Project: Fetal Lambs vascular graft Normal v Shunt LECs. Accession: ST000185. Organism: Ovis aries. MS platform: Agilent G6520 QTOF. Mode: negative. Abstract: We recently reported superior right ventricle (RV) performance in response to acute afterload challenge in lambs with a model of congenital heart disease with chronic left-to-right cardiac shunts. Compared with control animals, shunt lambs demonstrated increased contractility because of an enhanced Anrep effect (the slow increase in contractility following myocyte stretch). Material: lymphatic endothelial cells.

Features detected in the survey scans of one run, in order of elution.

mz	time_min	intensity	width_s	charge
249.972	0.83	8.6e2	7	-
354.851	0.83	8.1e2	20	-
181.002	0.87	1.1e3	15	-
396.848	0.87	8.3e2	28	-
278.948	0.88	1.3e3	5	-
202.029	0.90	1.2e3	20	-
445.202	0.90	1.1e3	8	-
807.991	0.90	1.1e3	103	-
194.886	0.92	1.6e3	10	-
285.098	0.92	1.6e3	12	-
434.885	0.92	1.0e3	18	-
230.987	0.92	1.0e3	14	-
780.029	0.92	9.4e2	62	-
418.885	0.92	8.7e2	45	-
412.849	0.95	1.3e3	10	-
386.822	0.97	8.9e2	14	-
432.905	0.97	8.9e2	9	-
1042.031	0.97	8.7e2	99	-
262.932	0.97	8.3e2	32	-
223.026	0.97	8.2e2	9	-
247.057	0.98	1.5e3	4	-
170.832	0.98	1.0e3	31	-
339.198	1.00	1.1e3	20	-
249.974	1.00	9.5e2	5	-
256.899	1.00	9.5e2	12	-
202.999	1.02	1.5e3	8	-
218.927	1.02	1.2e3	14	-
484.937	1.02	1.1e3	16	-
269.246	1.02	9.0e2	59	-
288.972	1.02	8.2e2	24	-
194.937	1.03	1.4e3	21	-
339.201	1.03	1.1e3	41	-
402.976	1.03	9.0e2	25	-
183.005	1.03	8.1e2	20	-
208.071	1.05	1.5e3	104	-
184.961	1.07	1.2e3	33	-
470.879	1.07	8.4e2	13	-
486.937	1.08	9.9e2	22	-
186.967	1.08	9.8e2	32	-
173.959	1.08	9.6e2	33	-
243.969	1.10	1.5e3	32	-
440.852	1.10	9.5e2	8	-
342.960	1.10	9.0e2	41	-
443.251	1.10	8.3e2	6	-
293.185	1.12	1.2e3	38	-
292.892	1.12	9.8e2	25	-
286.974	1.12	9.8e2	14	-
422.855	1.12	8.3e2	31	-
412.843	1.13	1.3e3	6	-
295.227	1.13	1.1e3	39	-
420.879	1.13	9.1e2	13	-
317.081	1.15	9.4e2	34	-
194.887	1.17	1.5e3	6	-
165.003	1.17	1.0e3	14	-
297.247	1.17	9.6e2	8	-
209.006	1.17	9.1e2	48	-
241.971	1.17	9.0e2	17	-
181.006	1.20	1.0e3	5	-
396.844	1.20	9.6e2	9	-
498.879	1.20	8.9e2	22	-
361.010	1.22	1.2e3	44	-
208.934	1.22	9.2e2	66	-
277.200	1.22	8.8e2	10	-
254.899	1.23	1.5e3	7	-
137.002	1.23	9.2e2	14	-
161.003	1.23	8.3e2	37	-
249.151	1.25	9.5e2	7	-
285.101	1.27	1.2e3	24	-
249.978	1.27	9.2e2	8	-
445.189	1.28	1.1e3	5	-
486.944	1.28	8.9e2	10	-
352.848	1.30	9.9e2	35	-
365.015	1.30	9.5e2	22	-
396.856	1.30	8.8e2	17	-
184.963	1.30	8.2e2	13	-
297.243	1.32	1.1e3	31	-
230.985	1.32	9.2e2	18	-
209.002	1.33	9.7e2	7	-
482.938	1.33	8.7e2	8	-
420.870	1.33	8.6e2	12	-
192.882	1.35	1.6e3	57	-
434.878	1.35	1.1e3	15	-
442.923	1.35	9.1e2	9	-
164.998	1.37	9.6e2	15	-
171.102	1.38	1.1e3	19	-
172.829	1.38	9.3e2	82	-
330.985	1.38	8.3e2	7	-
293.186	1.40	1.2e3	14	-
253.029	1.40	1.1e3	22	-
258.919	1.40	1.1e3	28	-
177.039	1.40	1.1e3	7	-
143.020	1.40	8.4e2	24	-
365.019	1.40	8.2e2	32	-
209.005	1.42	8.4e2	9	-
470.895	1.42	8.2e2	12	-
170.832	1.43	1.1e3	66	-
188.937	1.43	9.5e2	7	-
160.916	1.43	8.8e2	58	-
396.215	1.43	8.4e2	29	-
254.901	1.45	1.6e3	55	-
361.006	1.45	1.1e3	11	-
241.971	1.45	8.0e2	11	-
174.954	1.45	8.0e2	12	-
412.846	1.47	1.2e3	10	-
285.098	1.48	1.5e3	11	-
192.884	1.48	1.2e3	8	-
339.200	1.50	1.1e3	26	-
286.975	1.50	1.1e3	24	-
406.869	1.50	1.1e3	7	-
348.841	1.50	8.1e2	21	-
218.924	1.52	1.3e3	39	-
249.975	1.52	8.9e2	26	-
342.957	1.52	8.7e2	6	-
984.995	1.53	1.2e3	37	-
184.961	1.53	1.0e3	16	-
339.195	1.53	9.8e2	9	-
323.002	1.53	9.7e2	6	-
297.153	1.53	8.5e2	20	-
727.990	1.53	8.5e2	65	-
1006.024	1.53	8.4e2	33	-
250.145	1.53	8.1e2	29	-
181.002	1.55	1.0e3	33	-
227.953	1.55	8.7e2	9	-
171.102	1.58	1.2e3	12	-
438.855	1.60	1.4e3	40	-
202.031	1.60	1.1e3	11	-
156.951	1.60	8.9e2	35	-
227.948	1.60	8.1e2	10	-
226.952	1.60	8.0e2	28	-
285.099	1.62	1.5e3	14	-
196.877	1.62	1.3e3	63	-
186.965	1.62	1.3e3	31	-
585.340	1.62	1.0e3	8	-
213.185	1.62	8.2e2	24	-
187.007	1.63	1.7e3	21	-
138.019	1.63	1.1e3	34	-
406.863	1.63	1.1e3	14	-
130.992	1.63	1.0e3	39	-
424.839	1.63	9.8e2	42	-
249.971	1.63	8.1e2	15	-
222.028	1.63	8.0e2	9	-
440.850	1.65	1.1e3	36	-
230.983	1.65	9.1e2	10	-
161.004	1.65	8.7e2	6	-
185.153	1.65	8.5e2	32	-
420.876	1.67	1.0e3	5	-
342.964	1.67	9.3e2	12	-
446.894	1.67	8.6e2	11	-
354.848	1.67	8.3e2	14	-
330.981	1.67	8.1e2	5	-
323.007	1.68	1.1e3	8	-
470.893	1.68	8.5e2	8	-
319.231	1.70	1.6e3	29	-
243.967	1.70	1.6e3	21	-
276.948	1.70	1.5e3	15	-
436.866	1.70	1.3e3	10	1
164.999	1.70	1.1e3	5	-
396.219	1.70	1.0e3	33	1
158.127	1.70	9.0e2	13	-
482.934	1.70	8.7e2	5	-
252.902	1.72	1.3e3	104	-
691.973	1.72	1.3e3	25	-
866.999	1.72	1.2e3	6	-
363.007	1.72	1.0e3	20	-
220.925	1.72	9.4e2	9	-
241.973	1.72	8.1e2	11	-
223.132	1.73	1.4e3	4	-
223.023	1.73	1.0e3	90	-
256.899	1.75	1.0e3	8	-
422.845	1.77	1.0e3	11	-
247.049	1.78	1.6e3	12	-
253.022	1.78	1.5e3	9	-
1040.037	1.78	1.3e3	127	-
607.384	1.78	9.7e2	24	-
473.278	1.78	9.3e2	6	-
177.041	1.80	1.6e3	13	-
285.045	1.80	1.0e3	10	-
400.799	1.82	1.2e3	11	-
325.016	1.82	8.8e2	11	-
173.958	1.85	1.1e3	24	-
180.988	1.85	9.4e2	11	-
410.822	1.87	1.0e3	6	-
134.981	1.87	8.7e2	7	-
156.947	1.88	1.1e3	15	-
138.870	1.88	9.8e2	15	-
292.892	1.88	8.0e2	11	-
194.904	1.90	1.3e3	8	-
61.989	1.90	9.8e2	17	-
134.875	1.92	1.1e3	30	-
162.981	1.92	1.1e3	14	-
969.013	1.92	9.2e2	13	-
174.957	1.92	8.6e2	19	-
402.791	1.92	8.2e2	11	-
136.872	1.93	1.5e3	25	-
176.991	1.93	1.1e3	7	-
766.014	1.93	9.2e2	28	-
262.932	1.93	8.7e2	15	-
178.864	1.93	8.1e2	25	-
691.978	1.95	1.0e3	15	-
473.285	1.95	8.5e2	8	-
407.276	1.95	8.1e2	10	-
449.290	1.97	8.1e2	13	-
654.580	1.98	8.8e2	8	-
412.339	2.00	1.6e3	20	-
581.368	2.00	1.4e3	13	-
398.834	2.00	1.3e3	9	-
416.268	2.00	1.2e3	28	-
392.844	2.00	1.2e3	12	-
403.304	2.00	1.1e3	23	-
582.529	2.00	1.0e3	10	-
180.862	2.00	8.1e2	34	-
637.589	2.02	1.2e3	9	-
459.300	2.02	1.2e3	15	-
652.602	2.02	1.1e3	11	-
256.895	2.02	8.2e2	15	-
177.042	2.02	8.1e2	6	-
394.844	2.03	1.7e3	22	1
412.344	2.03	1.1e3	13	-
390.272	2.03	9.8e2	6	-
1175.775	2.05	1.6e3	15	1
223.025	2.05	1.6e3	24	-
587.355	2.07	8.6e2	16	-
461.325	2.07	8.3e2	11	-
166.061	2.08	1.3e3	25	-
398.840	2.08	1.0e3	13	-
257.018	2.08	9.2e2	10	-
908.046	2.08	9.1e2	6	-
807.984	2.08	9.1e2	7	-
297.043	2.08	8.0e2	12	-
896.015	2.10	1.1e3	43	-
348.324	2.10	1.1e3	13	-
225.149	2.10	1.1e3	13	-
565.561	2.10	9.3e2	13	-
269.242	2.10	8.4e2	10	-
394.368	2.12	1.3e3	17	-
202.989	2.12	1.1e3	11	-
350.305	2.12	1.0e3	18	-
365.342	2.12	9.6e2	7	-
441.248	2.12	9.2e2	18	-
386.343	2.12	8.8e2	14	-
434.295	2.12	8.6e2	7	-
90.986	2.13	1.6e3	15	-
468.884	2.13	1.4e3	15	-
420.881	2.13	9.2e2	8	-
239.057	2.13	8.5e2	12	-
493.262	2.13	8.3e2	12	-
271.007	2.15	1.5e3	9	-
350.854	2.15	1.4e3	8	-
352.321	2.15	1.1e3	16	-
168.964	2.15	1.0e3	17	-
149.007	2.15	1.0e3	18	-
148.075	2.15	8.9e2	14	-
307.189	2.15	8.5e2	9	-
384.820	2.17	1.3e3	10	-
356.852	2.17	1.3e3	14	-
565.334	2.17	1.0e3	15	-
386.337	2.17	8.9e2	14	-
827.986	2.17	8.8e2	24	-
310.310	2.18	1.3e3	10	-
466.893	2.18	8.7e2	6	-
221.153	2.18	8.4e2	11	-
255.086	2.20	8.8e2	11	-
323.012	2.22	8.7e2	11	-
339.335	2.22	8.3e2	9	-
207.136	2.23	9.1e2	9	-
245.041	2.25	1.3e3	13	-
414.848	2.25	9.7e2	20	-
250.146	2.25	9.1e2	54	-
396.223	2.27	9.3e2	25	-
706.994	2.28	1.5e3	124	-
164.997	2.28	1.1e3	12	-
484.942	2.28	9.9e2	16	-
342.961	2.28	9.5e2	28	-
472.893	2.30	1.1e3	9	-
212.073	2.32	1.0e3	9	-
365.011	2.33	1.0e3	12	-
194.933	2.33	9.8e2	7	-
196.875	2.35	1.5e3	19	-
470.889	2.37	1.3e3	11	-
138.021	2.37	1.2e3	31	-
181.010	2.37	1.0e3	20	-
398.958	2.37	8.4e2	8	-
321.209	2.37	8.3e2	14	-
432.908	2.38	1.5e3	8	-
252.904	2.38	1.1e3	46	-
204.909	2.38	1.1e3	14	-
249.150	2.38	1.1e3	21	-
486.943	2.38	1.0e3	23	-
294.907	2.38	9.4e2	7	-
466.888	2.38	8.7e2	8	-
456.941	2.38	8.3e2	5	-
187.096	2.40	1.0e3	5	-
119.135	2.40	1.0e3	21	-
350.852	2.40	8.5e2	14	-
506.919	2.40	8.1e2	11	-
98.952	2.42	1.1e3	20	-
460.906	2.42	1.0e3	7	-
496.909	2.42	1.0e3	18	-
446.908	2.42	9.4e2	8	-
299.199	2.42	9.2e2	7	-
482.938	2.42	8.8e2	12	-
189.004	2.43	1.6e3	15	-
138.941	2.43	1.3e3	23	-
440.852	2.43	1.0e3	15	-
255.086	2.43	1.0e3	7	-
269.036	2.43	9.5e2	4	-
196.978	2.43	8.7e2	16	-
412.857	2.45	1.5e3	35	-
470.892	2.45	1.5e3	21	-
444.932	2.45	1.3e3	25	-
215.042	2.45	1.1e3	12	-
228.942	2.45	1.0e3	6	-
343.249	2.45	9.8e2	7	-
1186.152	2.45	9.0e2	55	-
394.849	2.45	8.1e2	9	-
159.017	2.45	8.1e2	9	-
254.906	2.47	1.6e3	7	-
184.962	2.47	1.5e3	41	-
468.893	2.47	1.5e3	24	-
438.859	2.47	1.3e3	7	-
176.930	2.47	1.2e3	15	-
522.926	2.47	1.2e3	13	-
289.973	2.47	9.2e2	6	-
294.900	2.48	1.0e3	9	-
419.884	2.48	9.5e2	8	-
463.202	2.48	8.8e2	17	-
462.901	2.50	1.1e3	17	-
255.021	2.50	1.1e3	9	-
232.924	2.52	1.6e3	9	-
143.020	2.52	1.4e3	27	-
335.223	2.52	1.1e3	20	-
226.956	2.52	9.3e2	18	-
445.189	2.53	1.6e3	31	-
203.905	2.53	1.6e3	20	-
301.216	2.53	1.4e3	30	-
290.972	2.53	1.2e3	14	-
160.916	2.53	1.2e3	31	-
492.930	2.53	1.1e3	12	-
446.912	2.53	8.8e2	11	-
514.963	2.53	8.2e2	14	-
187.098	2.55	1.6e3	18	-
422.877	2.55	1.0e3	16	-
323.116	2.55	9.4e2	16	-
230.949	2.55	9.2e2	5	-
282.946	2.55	9.1e2	15	-
434.894	2.57	1.5e3	16	-
243.969	2.57	1.5e3	35	-
320.237	2.57	8.6e2	7	-
357.257	2.57	8.6e2	11	-
288.976	2.58	1.4e3	18	-
466.899	2.58	1.3e3	15	-
502.954	2.58	1.1e3	26	-
373.260	2.58	1.1e3	9	-
476.919	2.58	1.0e3	17	-
458.926	2.58	9.9e2	8	-
338.966	2.58	9.9e2	9	-
340.969	2.58	9.5e2	11	-
806.232	2.58	8.0e2	10	-
430.912	2.60	1.4e3	27	-
129.054	2.60	1.4e3	20	-
211.134	2.60	1.3e3	13	-
299.198	2.60	1.2e3	13	-
490.937	2.60	1.2e3	23	-
480.913	2.60	1.2e3	11	-
263.927	2.60	1.1e3	19	-
396.222	2.60	8.9e2	11	-
1058.032	2.60	8.6e2	16	-
223.955	2.60	8.4e2	22	-
289.968	2.62	1.4e3	13	-
442.936	2.62	1.2e3	25	-
185.153	2.62	1.1e3	35	-
215.041	2.62	1.1e3	8	-
506.938	2.62	9.4e2	13	-
183.006	2.62	9.1e2	15	-
169.950	2.62	8.1e2	11	-
279.050	2.63	1.7e3	11	-
158.919	2.63	1.6e3	28	-
290.968	2.63	1.4e3	7	-
419.886	2.63	1.1e3	11	-
291.967	2.63	1.1e3	17	-
416.887	2.63	1.0e3	10	-
155.067	2.63	9.5e2	16	-
256.983	2.63	9.2e2	8	-
299.256	2.63	9.0e2	18	-
181.856	2.63	8.9e2	20	-
319.008	2.63	8.6e2	15	-
464.900	2.63	8.3e2	7	-
417.891	2.63	8.2e2	6	-
420.884	2.65	1.5e3	19	-
317.082	2.65	1.3e3	8	-
313.233	2.65	1.2e3	14	-
783.003	2.65	1.2e3	27	-
494.927	2.65	1.2e3	28	-
504.946	2.65	1.1e3	9	-
343.245	2.65	1.1e3	15	-
321.214	2.65	1.1e3	21	-
245.036	2.65	1.1e3	10	-
1042.032	2.65	1.1e3	33	-
1001.922	2.65	9.8e2	23	-
755.984	2.65	9.4e2	21	-
